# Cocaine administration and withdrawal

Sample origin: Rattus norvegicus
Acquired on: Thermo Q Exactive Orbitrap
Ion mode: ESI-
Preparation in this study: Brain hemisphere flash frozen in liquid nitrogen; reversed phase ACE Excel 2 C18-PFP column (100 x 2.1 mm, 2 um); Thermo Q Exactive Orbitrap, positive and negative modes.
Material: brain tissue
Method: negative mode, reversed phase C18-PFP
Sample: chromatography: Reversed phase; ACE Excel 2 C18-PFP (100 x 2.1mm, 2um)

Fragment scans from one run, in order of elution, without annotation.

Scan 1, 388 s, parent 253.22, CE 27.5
{"ions": [[209.11, 2.4], [210.07, 2.1], [231.18, 5.3], [234.11, 14.6], [234.87, 100.0], [235.99, 17.2], [243.88, 9.8], [252.95, 15.2]]}

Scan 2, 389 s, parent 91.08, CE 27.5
{"ions": [[58.90, 7.1], [71.00, 9.0], [76.91, 0.5], [88.89, 4.0], [90.83, 100.0]]}

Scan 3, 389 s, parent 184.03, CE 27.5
{"ions": [[56.99, 14.0], [89.06, 57.6], [97.04, 17.5], [109.05, 16.1], [119.03, 14.6], [138.90, 100.0], [154.97, 19.2], [165.03, 77.7], [167.10, 23.3], [174.08, 13.9]]}

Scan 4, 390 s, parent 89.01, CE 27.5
{"ions": [[88.94, 100.0]]}

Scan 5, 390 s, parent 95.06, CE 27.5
{"ions": [[76.99, 0.1], [94.81, 100.0]]}

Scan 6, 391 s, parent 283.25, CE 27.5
{"ions": [[220.15, 20.3], [226.25, 23.6], [238.97, 98.8], [256.99, 19.7], [260.59, 39.6], [264.98, 67.1], [266.09, 41.2], [274.34, 100.0], [274.96, 50.0], [280.81, 25.4]]}

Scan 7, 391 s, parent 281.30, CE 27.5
{"ions": [[181.34, 19.4], [236.87, 76.9], [237.94, 13.6], [258.65, 65.3], [262.13, 44.8], [262.95, 100.0], [266.87, 21.0], [271.24, 19.8], [272.09, 21.6], [273.01, 25.4]]}

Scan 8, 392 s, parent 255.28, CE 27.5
{"ions": [[210.99, 3.4], [217.18, 2.1], [231.96, 3.2], [235.92, 11.9], [236.86, 100.0], [238.02, 11.5], [245.03, 5.7], [245.94, 6.5], [246.92, 11.2], [255.08, 35.1]]}

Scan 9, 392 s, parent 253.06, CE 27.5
{"ions": [[101.14, 2.2], [161.07, 2.9], [209.13, 8.4], [229.97, 4.3], [233.91, 19.7], [234.90, 100.0], [235.88, 6.2], [243.60, 23.8], [252.99, 21.5]]}

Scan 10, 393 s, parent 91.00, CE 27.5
{"ions": [[59.02, 3.9], [70.77, 7.6], [88.96, 3.3], [90.97, 100.0]]}

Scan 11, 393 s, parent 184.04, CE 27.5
{"ions": [[88.99, 29.8], [110.62, 16.2], [139.00, 100.0], [140.27, 17.2], [140.94, 31.9], [153.11, 15.7], [155.14, 10.0], [164.95, 81.6], [165.91, 10.4], [167.22, 18.0]]}

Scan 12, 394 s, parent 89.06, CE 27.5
{"ions": [[59.04, 0.1], [71.02, 0.9], [89.13, 100.0]]}

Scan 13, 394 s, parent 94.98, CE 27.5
{"ions": [[94.15, 6.0], [95.04, 100.0]]}

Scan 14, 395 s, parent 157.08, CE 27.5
{"ions": [[94.91, 1.3], [101.04, 2.6], [110.96, 1.1], [112.25, 2.6], [113.12, 4.2], [128.04, 2.8], [129.02, 1.9], [138.00, 1.3], [138.99, 5.1], [157.06, 100.0]]}

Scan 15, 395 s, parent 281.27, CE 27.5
{"ions": [[207.42, 12.3], [236.07, 10.4], [236.98, 20.2], [258.81, 68.6], [259.54, 35.6], [262.83, 100.0], [263.98, 35.7], [270.96, 20.4], [272.14, 94.3], [281.16, 56.6]]}

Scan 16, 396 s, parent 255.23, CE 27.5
{"ions": [[199.04, 3.4], [211.12, 6.6], [236.12, 12.9], [237.02, 100.0], [238.15, 18.8], [245.90, 15.8], [246.80, 2.2], [255.20, 41.0]]}

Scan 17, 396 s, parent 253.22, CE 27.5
{"ions": [[209.05, 12.6], [230.25, 7.3], [231.03, 4.1], [233.99, 18.1], [234.99, 100.0], [235.80, 6.7], [244.02, 8.4], [252.93, 16.8]]}

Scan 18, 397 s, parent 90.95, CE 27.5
{"ions": [[58.98, 4.5], [70.95, 9.1], [88.85, 3.5], [90.90, 100.0]]}

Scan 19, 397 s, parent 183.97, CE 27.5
{"ions": [[88.98, 23.3], [101.06, 6.8], [108.88, 11.4], [110.87, 14.1], [122.75, 7.5], [139.11, 100.0], [139.97, 23.1], [155.02, 15.2], [164.95, 78.1], [166.09, 7.2]]}

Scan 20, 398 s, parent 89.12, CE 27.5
{"ions": [[88.91, 100.0]]}

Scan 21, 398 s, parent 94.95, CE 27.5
{"ions": [[94.89, 100.0]]}

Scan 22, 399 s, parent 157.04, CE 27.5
{"ions": [[94.94, 1.6], [101.00, 1.6], [111.04, 0.7], [113.04, 5.3], [130.05, 0.8], [137.03, 0.5], [138.17, 0.6], [139.03, 7.3], [157.05, 100.0]]}

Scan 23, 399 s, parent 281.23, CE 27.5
{"ions": [[180.83, 14.1], [237.04, 28.3], [257.91, 56.2], [258.93, 70.7], [262.26, 61.2], [263.03, 100.0], [264.11, 14.8], [271.39, 42.1], [272.34, 42.3], [281.11, 16.5]]}

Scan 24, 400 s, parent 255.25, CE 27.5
{"ions": [[183.02, 4.2], [211.21, 11.0], [211.93, 4.1], [236.01, 13.8], [236.97, 100.0], [241.53, 11.3], [244.97, 8.0], [245.94, 17.3], [246.65, 4.4], [255.22, 54.2]]}

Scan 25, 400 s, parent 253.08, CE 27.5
{"ions": [[208.83, 5.3], [230.87, 9.8], [231.76, 4.6], [233.93, 21.2], [234.98, 100.0], [236.01, 4.1], [237.22, 4.8], [243.68, 8.3], [244.93, 4.4], [253.08, 6.5]]}

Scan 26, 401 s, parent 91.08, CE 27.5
{"ions": [[59.00, 5.6], [70.94, 7.8], [88.98, 3.0], [90.88, 100.0]]}

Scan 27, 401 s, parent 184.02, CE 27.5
{"ions": [[89.02, 15.3], [108.89, 19.0], [125.03, 19.5], [139.03, 100.0], [140.21, 14.4], [141.01, 11.0], [153.22, 10.8], [154.99, 15.0], [164.95, 52.8], [165.89, 16.6]]}

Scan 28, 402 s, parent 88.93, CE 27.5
{"ions": [[88.89, 100.0]]}

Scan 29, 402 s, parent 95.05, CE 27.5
{"ions": [[94.96, 100.0]]}

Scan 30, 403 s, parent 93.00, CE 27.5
{"ions": [[92.89, 100.0]]}

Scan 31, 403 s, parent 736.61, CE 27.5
{"ions": [[533.38, 24.6], [616.10, 32.6], [683.16, 40.2], [692.33, 29.3], [703.73, 30.8], [709.82, 100.0], [715.30, 22.6], [716.98, 50.1], [727.88, 22.7]]}

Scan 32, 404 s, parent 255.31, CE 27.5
{"ions": [[210.20, 10.1], [211.15, 12.7], [232.92, 11.7], [235.84, 18.8], [237.00, 100.0], [238.07, 11.0], [243.12, 6.6], [245.84, 33.5], [247.11, 7.7], [255.23, 74.3]]}

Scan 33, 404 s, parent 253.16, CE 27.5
{"ions": [[190.75, 4.1], [208.91, 3.3], [230.30, 3.1], [231.00, 3.6], [233.82, 14.1], [234.90, 100.0], [235.95, 13.9], [243.83, 31.1], [244.88, 3.9], [253.13, 22.2]]}

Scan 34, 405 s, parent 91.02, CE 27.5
{"ions": [[58.94, 5.9], [70.95, 6.7], [88.88, 4.1], [90.91, 100.0]]}

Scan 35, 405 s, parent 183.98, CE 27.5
{"ions": [[56.84, 16.9], [88.91, 47.0], [96.99, 6.2], [125.09, 8.5], [139.00, 100.0], [140.15, 10.3], [141.01, 10.6], [154.84, 16.2], [165.02, 48.3], [166.08, 12.4]]}

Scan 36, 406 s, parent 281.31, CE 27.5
{"ions": [[193.00, 31.8], [221.40, 27.6], [236.82, 69.9], [254.97, 25.4], [262.62, 71.1], [263.39, 69.2], [264.00, 38.6], [271.86, 100.0], [272.85, 40.0], [280.93, 22.0]]}

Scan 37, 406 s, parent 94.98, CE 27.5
{"ions": [[77.03, 0.1], [94.77, 100.0]]}

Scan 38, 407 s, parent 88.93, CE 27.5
{"ions": [[59.03, 0.5], [88.85, 100.0]]}

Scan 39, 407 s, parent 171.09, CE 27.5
{"ions": [[58.91, 2.2], [75.13, 4.5], [109.13, 3.4], [123.88, 1.8], [125.11, 2.1], [126.00, 1.9], [126.97, 24.1], [152.98, 34.4], [154.05, 7.4], [171.00, 100.0]]}

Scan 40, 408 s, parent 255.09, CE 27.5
{"ions": [[153.99, 8.1], [210.98, 7.0], [232.99, 9.2], [236.06, 21.2], [236.90, 100.0], [238.03, 13.0], [245.22, 12.8], [245.91, 7.9], [247.30, 6.6], [255.20, 68.6]]}

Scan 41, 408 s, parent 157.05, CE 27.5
{"ions": [[94.90, 1.3], [100.99, 2.4], [111.07, 0.7], [111.97, 2.7], [113.08, 8.9], [126.08, 0.5], [128.17, 1.1], [139.01, 7.6], [154.13, 0.6], [157.05, 100.0]]}

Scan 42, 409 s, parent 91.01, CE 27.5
{"ions": [[59.01, 4.8], [71.00, 7.8], [88.97, 3.7], [90.91, 100.0]]}

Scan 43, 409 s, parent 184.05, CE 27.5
{"ions": [[68.91, 11.5], [89.00, 62.7], [100.95, 21.4], [108.70, 11.2], [123.05, 9.3], [139.03, 100.0], [141.14, 18.7], [155.07, 23.6], [165.03, 63.1], [167.22, 19.0]]}

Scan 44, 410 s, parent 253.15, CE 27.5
{"ions": [[101.21, 4.6], [179.01, 8.7], [208.99, 21.8], [221.01, 4.7], [230.91, 16.3], [233.99, 33.1], [235.00, 100.0], [236.12, 13.9], [243.84, 17.0], [253.27, 18.1]]}

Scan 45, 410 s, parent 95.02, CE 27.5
{"ions": [[94.00, 8.5], [94.90, 100.0]]}

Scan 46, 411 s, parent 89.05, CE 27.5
{"ions": [[88.01, 8.1], [88.97, 100.0]]}

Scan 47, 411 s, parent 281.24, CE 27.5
{"ions": [[225.11, 23.0], [237.13, 37.2], [249.16, 22.2], [257.68, 25.8], [259.97, 100.0], [263.16, 73.8], [268.02, 25.3], [271.08, 90.1], [271.97, 65.7], [272.85, 33.4]]}

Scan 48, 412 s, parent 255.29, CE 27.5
{"ions": [[210.81, 6.2], [232.93, 7.9], [233.57, 8.1], [235.66, 7.3], [236.91, 100.0], [238.10, 5.2], [240.17, 5.9], [245.66, 26.0], [246.57, 22.0], [255.17, 38.2]]}

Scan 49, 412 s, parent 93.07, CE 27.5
{"ions": [[92.90, 100.0]]}

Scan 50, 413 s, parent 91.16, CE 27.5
{"ions": [[58.95, 4.7], [70.96, 7.6], [88.82, 5.2], [90.96, 100.0]]}

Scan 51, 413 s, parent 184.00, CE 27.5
{"ions": [[57.08, 11.7], [69.06, 13.5], [89.12, 27.2], [97.10, 13.8], [109.03, 11.6], [115.86, 13.7], [123.16, 14.2], [139.04, 100.0], [165.01, 81.2], [166.99, 9.9]]}

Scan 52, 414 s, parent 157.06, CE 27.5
{"ions": [[75.93, 1.0], [100.97, 2.5], [113.06, 8.3], [114.91, 1.3], [116.86, 1.2], [127.00, 0.8], [128.96, 0.8], [138.96, 8.8], [144.79, 1.5], [157.08, 100.0]]}

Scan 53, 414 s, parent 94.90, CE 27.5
{"ions": [[93.88, 11.8], [94.85, 100.0]]}

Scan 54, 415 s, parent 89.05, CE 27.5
{"ions": [[59.07, 0.5], [70.89, 1.1], [89.03, 100.0]]}

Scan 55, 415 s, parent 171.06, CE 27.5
{"ions": [[99.26, 4.1], [112.97, 5.7], [124.95, 9.3], [126.09, 5.1], [127.03, 27.5], [143.09, 4.5], [151.95, 3.3], [153.11, 29.8], [154.11, 3.9], [171.06, 100.0]]}

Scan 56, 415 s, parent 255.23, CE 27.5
{"ions": [[210.11, 18.8], [210.98, 10.6], [226.99, 11.8], [232.97, 12.6], [233.84, 9.3], [236.20, 80.4], [236.98, 100.0], [238.09, 17.3], [245.87, 62.5], [255.28, 71.6]]}

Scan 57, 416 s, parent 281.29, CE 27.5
{"ions": [[195.20, 22.4], [213.90, 14.3], [236.28, 32.6], [237.03, 27.8], [261.83, 33.6], [263.12, 19.4], [271.33, 24.8], [272.14, 100.0], [272.96, 25.8], [280.95, 53.9]]}

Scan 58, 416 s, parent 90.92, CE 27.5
{"ions": [[58.96, 6.1], [70.88, 10.5], [88.96, 4.8], [91.04, 100.0]]}

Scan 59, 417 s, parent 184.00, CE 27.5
{"ions": [[68.97, 34.9], [88.89, 79.0], [123.16, 21.9], [139.09, 100.0], [140.10, 34.9], [153.17, 19.7], [164.98, 73.7], [166.01, 29.4], [167.12, 44.3], [168.05, 19.0]]}

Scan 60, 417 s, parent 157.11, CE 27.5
{"ions": [[100.97, 3.4], [102.03, 1.0], [110.90, 2.6], [112.06, 2.7], [113.06, 6.3], [113.93, 1.0], [138.15, 2.9], [139.07, 4.9], [157.13, 100.0]]}

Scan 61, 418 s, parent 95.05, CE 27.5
{"ions": [[93.82, 6.8], [94.89, 100.0]]}

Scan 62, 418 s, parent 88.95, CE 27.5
{"ions": [[88.00, 1.3], [88.93, 100.0]]}

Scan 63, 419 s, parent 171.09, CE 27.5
{"ions": [[74.75, 2.2], [99.04, 2.2], [109.00, 3.8], [112.76, 3.1], [125.09, 6.9], [126.94, 36.3], [151.98, 12.6], [153.06, 15.1], [154.19, 3.9], [171.14, 100.0]]}

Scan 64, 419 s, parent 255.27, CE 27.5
{"ions": [[197.04, 4.8], [211.05, 5.1], [232.16, 12.0], [235.86, 21.3], [236.87, 100.0], [241.39, 5.3], [245.10, 6.0], [246.10, 36.9], [246.96, 36.2], [255.12, 50.0]]}

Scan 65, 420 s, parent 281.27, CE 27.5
{"ions": [[224.65, 18.0], [226.13, 23.7], [236.90, 100.0], [237.90, 27.3], [260.07, 48.4], [263.07, 64.6], [267.49, 25.6], [271.75, 68.2], [272.67, 40.2], [281.13, 35.0]]}

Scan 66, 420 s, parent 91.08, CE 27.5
{"ions": [[59.01, 5.1], [70.97, 8.9], [89.01, 5.2], [90.91, 100.0]]}

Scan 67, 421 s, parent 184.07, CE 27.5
{"ions": [[88.93, 73.8], [110.93, 16.7], [123.03, 18.0], [139.02, 100.0], [139.89, 26.7], [141.08, 44.3], [165.06, 56.6], [165.79, 21.2], [166.98, 50.9], [174.08, 13.8]]}

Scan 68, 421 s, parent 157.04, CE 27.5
{"ions": [[94.99, 1.5], [100.95, 2.0], [112.15, 1.3], [113.12, 10.5], [114.05, 1.3], [120.97, 0.7], [125.17, 0.8], [137.89, 0.7], [139.10, 5.5], [157.03, 100.0]]}

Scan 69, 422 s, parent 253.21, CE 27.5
{"ions": [[137.14, 4.6], [191.33, 3.5], [208.85, 14.1], [223.86, 2.5], [230.99, 7.8], [234.21, 32.0], [234.88, 100.0], [236.02, 3.5], [243.91, 6.9], [253.15, 21.2]]}

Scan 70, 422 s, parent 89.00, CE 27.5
{"ions": [[87.85, 4.7], [88.91, 100.0]]}

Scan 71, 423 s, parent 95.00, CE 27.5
{"ions": [[94.08, 9.8], [94.92, 100.0]]}

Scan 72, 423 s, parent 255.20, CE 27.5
{"ions": [[192.28, 10.9], [211.05, 12.7], [232.05, 26.4], [234.06, 19.3], [236.25, 33.5], [236.89, 69.4], [237.79, 32.5], [245.20, 25.6], [246.10, 13.5], [255.02, 100.0]]}

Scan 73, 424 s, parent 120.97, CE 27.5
{"ions": [[77.01, 2.2], [93.04, 0.5], [120.98, 100.0]]}

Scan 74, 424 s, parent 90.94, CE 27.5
{"ions": [[58.91, 5.2], [70.95, 7.4], [88.96, 4.0], [91.03, 100.0]]}

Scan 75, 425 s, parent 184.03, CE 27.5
{"ions": [[89.00, 56.2], [139.05, 91.9], [140.14, 25.5], [141.07, 18.3], [155.14, 10.0], [156.28, 7.2], [162.41, 9.7], [164.94, 100.0], [166.04, 19.3], [166.96, 12.5]]}

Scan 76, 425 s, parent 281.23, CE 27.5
{"ions": [[217.12, 23.7], [222.20, 28.6], [236.87, 42.4], [258.68, 26.4], [259.67, 58.6], [263.18, 48.8], [271.07, 21.6], [272.24, 100.0], [272.86, 16.2], [280.92, 22.6]]}

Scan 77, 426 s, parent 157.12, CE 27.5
{"ions": [[97.06, 0.8], [97.89, 0.9], [101.02, 1.0], [111.76, 2.2], [112.96, 9.0], [113.97, 1.2], [127.81, 1.2], [128.87, 1.2], [139.10, 6.0], [157.02, 100.0]]}

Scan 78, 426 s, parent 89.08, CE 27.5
{"ions": [[59.06, 0.7], [88.96, 100.0]]}

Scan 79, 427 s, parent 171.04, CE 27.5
{"ions": [[59.28, 2.5], [74.95, 5.9], [125.01, 8.8], [126.01, 2.3], [126.99, 23.8], [140.98, 2.3], [152.14, 5.0], [153.14, 12.2], [154.05, 2.2], [171.00, 100.0]]}

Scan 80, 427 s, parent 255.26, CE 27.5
{"ions": [[211.14, 15.8], [211.80, 10.8], [232.07, 7.6], [233.02, 7.6], [236.06, 29.9], [237.00, 100.0], [245.25, 11.9], [245.87, 7.2], [246.87, 9.7], [255.09, 80.4]]}

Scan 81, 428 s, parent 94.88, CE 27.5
{"ions": [[94.14, 12.7], [94.99, 100.0]]}

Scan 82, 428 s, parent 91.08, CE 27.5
{"ions": [[58.99, 3.6], [70.92, 6.1], [88.99, 3.7], [90.97, 100.0]]}

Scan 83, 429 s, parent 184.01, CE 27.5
{"ions": [[69.10, 22.9], [88.96, 39.6], [101.03, 27.1], [109.04, 10.1], [136.92, 11.7], [138.99, 100.0], [140.08, 25.3], [155.09, 11.3], [164.96, 82.0], [166.07, 14.0]]}

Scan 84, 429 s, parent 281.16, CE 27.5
{"ions": [[135.03, 6.5], [236.37, 20.8], [258.97, 42.0], [260.03, 13.3], [262.00, 14.3], [262.80, 56.4], [263.98, 14.1], [268.09, 9.5], [270.89, 41.2], [272.09, 100.0]]}

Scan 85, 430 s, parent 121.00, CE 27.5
{"ions": [[76.92, 2.5], [100.90, 0.7], [120.94, 100.0]]}

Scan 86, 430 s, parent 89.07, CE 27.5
{"ions": [[58.89, 0.9], [70.97, 0.5], [88.97, 100.0]]}

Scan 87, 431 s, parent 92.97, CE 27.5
{"ions": [[92.98, 100.0]]}

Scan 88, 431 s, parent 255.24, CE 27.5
{"ions": [[168.39, 11.4], [210.92, 24.6], [232.19, 14.0], [236.00, 12.6], [236.92, 100.0], [238.06, 16.7], [239.16, 14.6], [245.84, 58.5], [246.77, 15.2], [255.18, 93.8]]}

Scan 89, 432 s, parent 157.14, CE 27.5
{"ions": [[57.17, 1.3], [84.94, 1.4], [98.94, 1.8], [100.86, 2.1], [111.05, 1.2], [113.05, 4.0], [114.01, 1.9], [129.96, 1.2], [139.15, 6.0], [157.09, 100.0]]}

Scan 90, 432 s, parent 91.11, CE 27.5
{"ions": [[59.01, 7.4], [70.90, 9.6], [88.97, 5.6], [91.05, 100.0]]}

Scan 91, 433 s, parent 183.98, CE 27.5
{"ions": [[89.04, 46.1], [109.01, 20.2], [112.97, 13.4], [122.72, 13.1], [124.91, 13.0], [138.96, 68.6], [139.88, 31.2], [141.30, 14.6], [165.08, 100.0], [166.00, 16.3]]}

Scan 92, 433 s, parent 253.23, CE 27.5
{"ions": [[181.97, 8.8], [208.97, 30.3], [225.19, 11.0], [230.78, 9.7], [233.91, 23.1], [234.86, 100.0], [242.80, 22.4], [243.72, 20.1], [244.62, 11.7], [252.93, 26.2]]}

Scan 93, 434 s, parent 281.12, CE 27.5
{"ions": [[193.11, 32.4], [237.01, 43.1], [237.93, 25.6], [254.89, 18.3], [258.98, 100.0], [263.07, 99.4], [264.21, 28.2], [265.08, 30.6], [270.97, 36.2], [272.08, 96.4]]}

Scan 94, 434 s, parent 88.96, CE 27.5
{"ions": [[58.93, 0.3], [88.84, 100.0]]}

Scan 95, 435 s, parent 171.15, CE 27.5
{"ions": [[74.80, 3.6], [97.08, 4.3], [125.13, 3.4], [126.19, 4.4], [127.02, 17.5], [149.90, 4.7], [151.87, 11.5], [153.19, 17.6], [154.27, 3.7], [171.08, 100.0]]}

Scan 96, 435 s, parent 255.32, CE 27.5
{"ions": [[82.97, 10.3], [210.31, 5.5], [211.06, 7.3], [233.80, 31.4], [236.33, 26.8], [236.99, 100.0], [239.14, 19.7], [245.85, 24.3], [247.02, 19.3], [255.30, 60.2]]}

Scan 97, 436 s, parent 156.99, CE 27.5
{"ions": [[111.22, 3.0], [112.98, 13.4], [113.99, 1.1], [128.98, 1.8], [138.08, 2.9], [139.09, 3.2], [157.10, 100.0]]}

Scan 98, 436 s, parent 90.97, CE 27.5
{"ions": [[59.01, 5.4], [70.91, 7.5], [88.96, 5.1], [91.02, 100.0]]}

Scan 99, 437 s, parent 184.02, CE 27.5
{"ions": [[88.93, 49.1], [139.05, 72.3], [139.91, 15.5], [141.01, 11.5], [143.09, 10.9], [165.04, 100.0], [165.99, 16.0], [166.82, 9.6], [174.99, 19.8], [184.28, 16.8]]}

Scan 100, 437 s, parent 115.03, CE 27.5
{"ions": [[70.98, 1.6], [97.09, 0.8], [114.96, 100.0]]}

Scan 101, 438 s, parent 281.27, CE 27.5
{"ions": [[235.39, 17.8], [236.93, 32.4], [258.10, 23.4], [259.55, 13.7], [263.35, 97.6], [264.15, 27.8], [270.97, 72.9], [271.99, 100.0], [273.00, 79.0], [281.36, 46.5]]}

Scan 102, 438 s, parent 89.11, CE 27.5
{"ions": [[87.94, 7.7], [88.91, 100.0]]}

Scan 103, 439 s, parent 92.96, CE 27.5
{"ions": [[92.97, 100.0]]}

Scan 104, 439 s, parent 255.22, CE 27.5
{"ions": [[211.00, 18.2], [232.46, 19.1], [235.80, 19.8], [236.90, 44.4], [238.05, 5.5], [242.80, 7.8], [245.31, 13.6], [246.13, 25.5], [246.97, 20.4], [255.19, 100.0]]}

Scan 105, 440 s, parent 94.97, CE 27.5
{"ions": [[76.94, 0.7], [94.99, 100.0]]}

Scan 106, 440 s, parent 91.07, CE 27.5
{"ions": [[58.91, 7.2], [71.01, 8.8], [88.89, 3.8], [91.01, 100.0]]}

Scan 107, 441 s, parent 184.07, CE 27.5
{"ions": [[68.92, 12.0], [88.94, 40.6], [123.12, 8.9], [124.98, 18.2], [139.03, 100.0], [140.16, 18.9], [141.02, 25.0], [155.06, 10.6], [165.01, 60.0], [166.96, 9.9]]}

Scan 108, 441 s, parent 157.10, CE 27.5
{"ions": [[98.96, 1.4], [100.98, 1.6], [111.07, 0.7], [112.89, 8.5], [127.14, 0.6], [128.03, 0.9], [136.16, 2.1], [137.99, 2.4], [138.99, 4.9], [157.01, 100.0]]}

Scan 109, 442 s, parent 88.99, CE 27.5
{"ions": [[71.06, 0.6], [89.07, 100.0]]}

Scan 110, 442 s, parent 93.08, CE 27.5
{"ions": [[92.90, 100.0]]}

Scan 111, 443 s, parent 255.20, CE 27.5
{"ions": [[210.94, 12.8], [228.56, 13.7], [233.80, 11.2], [235.86, 29.0], [236.99, 100.0], [238.11, 33.6], [244.96, 17.0], [246.20, 43.7], [246.93, 10.8], [255.21, 89.5]]}

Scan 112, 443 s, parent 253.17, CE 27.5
{"ions": [[208.97, 18.8], [231.06, 14.0], [231.92, 9.6], [233.84, 50.4], [234.94, 100.0], [235.99, 12.1], [240.04, 19.0], [243.51, 21.5], [244.84, 15.6], [253.00, 21.0]]}

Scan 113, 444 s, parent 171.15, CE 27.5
{"ions": [[100.93, 2.1], [113.17, 4.3], [126.01, 2.4], [127.10, 20.0], [138.99, 3.0], [141.93, 3.5], [151.87, 2.2], [152.98, 16.4], [154.12, 4.2], [171.09, 100.0]]}

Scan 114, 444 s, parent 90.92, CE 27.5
{"ions": [[58.99, 8.7], [71.03, 8.2], [75.11, 0.3], [88.95, 4.1], [90.55, 29.0], [91.15, 100.0]]}

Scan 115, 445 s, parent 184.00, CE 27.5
{"ions": [[68.85, 24.1], [88.92, 46.6], [109.11, 20.0], [110.89, 16.3], [136.99, 18.7], [139.08, 100.0], [140.10, 19.7], [140.98, 42.8], [155.26, 20.6], [164.97, 80.3]]}

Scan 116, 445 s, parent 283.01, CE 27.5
{"ions": [[239.00, 94.8], [239.95, 61.3], [251.12, 22.5], [256.98, 18.0], [260.97, 46.2], [264.00, 40.8], [265.24, 66.2], [272.80, 48.0], [273.54, 100.0], [283.03, 30.3]]}

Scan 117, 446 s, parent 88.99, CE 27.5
{"ions": [[70.95, 0.9], [88.91, 100.0]]}

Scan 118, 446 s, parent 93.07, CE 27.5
{"ions": [[91.80, 3.0], [92.90, 100.0]]}
